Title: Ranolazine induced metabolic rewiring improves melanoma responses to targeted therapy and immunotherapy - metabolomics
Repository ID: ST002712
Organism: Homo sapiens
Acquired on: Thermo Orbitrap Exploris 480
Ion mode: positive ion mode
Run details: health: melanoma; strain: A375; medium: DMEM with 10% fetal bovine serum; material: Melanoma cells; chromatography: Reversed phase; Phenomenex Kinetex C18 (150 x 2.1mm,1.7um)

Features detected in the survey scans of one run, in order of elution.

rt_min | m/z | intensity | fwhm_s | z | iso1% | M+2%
2.12 | 372.311 | 7.7e4 | 2 | - | - | -
2.12 | 342.780 | 5.4e4 | 4 | - | - | -
2.12 | 248.148 | 5.2e4 | 4 | - | - | -
2.12 | 400.242 | 5.1e4 | 1 | - | - | -
2.13 | 87.092 | 9.7e5 | 2 | - | - | -
2.13 | 128.118 | 8.4e5 | 2 | - | - | -
2.13 | 126.103 | 7.1e5 | 2 | - | - | -
2.13 | 111.092 | 6.9e5 | 2 | - | - | -
2.13 | 101.071 | 6.4e5 | 3 | - | - | -
2.13 | 97.076 | 3.4e5 | 2 | - | - | -
2.13 | 95.060 | 1.6e5 | 3 | - | - | -
2.13 | 136.087 | 1.4e5 | 4 | - | - | -
2.13 | 84.064 | 1.2e5 | 6 | - | - | -
2.13 | 109.076 | 9.2e4 | 3 | - | - | -
2.13 | 101.107 | 8.6e4 | 2 | - | - | -
2.13 | 183.988 | 8.3e4 | 3 | - | - | -
2.13 | 274.201 | 8.3e4 | 3 | - | - | -
2.13 | 177.113 | 6.3e4 | 4 | - | - | -
2.13 | 393.740 | 6.0e5 | 12 | - | - | -
2.13 | 418.280 | 1.2e5 | 2 | - | - | -
2.13 | 558.421 | 1.1e5 | 2 | - | - | -
2.13 | 315.214 | 1.0e5 | 1 | - | - | -
2.13 | 316.321 | 8.2e4 | 5 | - | - | -
2.13 | 354.285 | 7.8e4 | 2 | - | - | -
2.13 | 267.195 | 7.3e4 | 7 | - | - | -
2.13 | 758.527 | 7.0e4 | 2 | - | - | -
2.13 | 484.384 | 6.0e4 | 4 | - | - | -
2.13 | 241.180 | 6.0e4 | 8 | - | - | -
2.13 | 197.154 | 5.2e4 | 2 | - | - | -
2.13 | 383.243 | 4.9e4 | 1 | - | - | -
2.14 | 293.232 | 3.1e5 | 2 | - | - | -
2.14 | 522.356 | 3.1e5 | 5 | 1 | 29 | -
2.14 | 171.138 | 1.9e5 | 7 | - | - | -
2.14 | 277.201 | 1.5e5 | 2 | - | - | -
2.14 | 310.259 | 1.0e5 | 2 | - | - | -
2.14 | 123.079 | 1.0e5 | 3 | - | - | -
2.14 | 386.732 | 8.3e4 | 8 | - | - | -
2.14 | 440.358 | 6.5e4 | 4 | - | - | -
2.14 | 86.060 | 6.5e4 | 7 | - | - | -
2.14 | 198.185 | 4.9e5 | 1 | - | - | -
2.14 | 99.055 | 4.4e5 | 3 | - | - | -
2.14 | 327.008 | 4.4e5 | 2 | - | - | -
2.14 | 329.005 | 4.2e5 | 2 | - | - | -
2.14 | 294.228 | 2.0e5 | 5 | - | - | -
2.14 | 299.183 | 1.9e5 | 4 | - | - | -
2.14 | 311.185 | 1.9e5 | 2 | - | - | -
2.14 | 331.002 | 1.6e5 | 1 | - | - | -
2.14 | 98.071 | 1.4e5 | 4 | - | - | -
2.14 | 242.211 | 1.2e5 | 2 | - | - | -
2.14 | 138.066 | 6.4e4 | 3 | - | - | -
2.14 | 805.556 | 5.5e4 | 7 | - | - | -
2.14 | 121.065 | 5.4e4 | 2 | - | - | -
2.14 | 365.299 | 5.3e4 | 2 | - | - | -
2.15 | 102.092 | 8.3e4 | 10 | - | - | -
2.15 | 155.993 | 6.9e4 | 4 | - | - | -
2.15 | 99.014 | 1.5e5 | 2 | - | - | -
2.15 | 384.322 | 1.1e5 | 1 | - | - | -
2.15 | 254.211 | 1.1e5 | 1 | - | - | -
2.15 | 100.063 | 8.3e4 | 2 | - | - | -
2.15 | 456.353 | 8.0e4 | 2 | - | - | -
2.15 | 343.267 | 7.1e4 | 6 | - | - | -
2.15 | 728.560 | 6.4e4 | 6 | - | - | -
2.15 | 602.273 | 5.8e4 | 2 | - | - | -
2.16 | 402.735 | 9.1e4 | 7 | - | - | -
2.16 | 72.044 | 7.8e4 | 4 | - | - | -
2.16 | 357.301 | 5.9e4 | 2 | - | - | -
2.16 | 130.086 | 5.0e4 | 3 | - | - | -
2.16 | 394.142 | 4.3e5 | 2 | 1 | 23 | 29
2.16 | 377.115 | 2.3e5 | 1 | - | - | -
2.16 | 384.181 | 1.9e5 | 2 | - | - | -
2.16 | 151.112 | 9.4e4 | 3 | - | - | -
2.16 | 456.157 | 9.2e4 | 1 | - | - | -
2.16 | 570.306 | 6.9e4 | 1 | - | - | -
2.16 | 175.098 | 6.3e4 | 2 | - | - | -
2.16 | 358.165 | 1.1e6 | 2 | 1 | 22 | -
2.16 | 420.181 | 3.5e5 | 2 | 1 | 34 | -
2.16 | 177.055 | 1.2e5 | 2 | - | - | -
2.16 | 235.097 | 1.2e5 | 2 | - | - | -
2.16 | 363.120 | 1.1e5 | 1 | - | - | -
2.16 | 341.138 | 1.0e5 | 2 | - | - | -
2.16 | 223.097 | 5.9e4 | 2 | - | - | -
2.17 | 295.190 | 2.5e5 | 2 | - | - | -
2.17 | 255.196 | 2.1e5 | 2 | - | - | -
2.17 | 249.206 | 1.9e5 | 2 | - | - | -
2.17 | 176.106 | 7.9e4 | 2 | - | - | -
2.17 | 181.145 | 6.3e4 | 2 | - | - | -
2.17 | 237.185 | 5.8e4 | 4 | - | - | -
2.17 | 271.188 | 1.3e5 | 2 | - | - | -
2.17 | 227.201 | 1.1e5 | 2 | - | - | -
2.17 | 419.249 | 7.6e4 | 6 | - | - | -
2.18 | 90.008 | 2.9e5 | 1 | - | - | -
2.18 | 172.170 | 2.4e5 | 2 | - | - | -
2.18 | 550.351 | 1.3e5 | 5 | 1 | 37 | -
2.18 | 279.232 | 6.7e4 | 9 | - | - | -
2.18 | 132.102 | 6.5e4 | 12 | - | - | -
2.18 | 117.028 | 5.3e4 | 4 | - | - | -
2.18 | 100.112 | 2.6e5 | 49 | - | - | -
2.18 | 466.329 | 2.2e5 | 5 | 1 | 35 | -
2.18 | 227.409 | 1.6e5 | 9 | - | - | -
2.18 | 172.956 | 1.5e5 | 17 | - | - | -
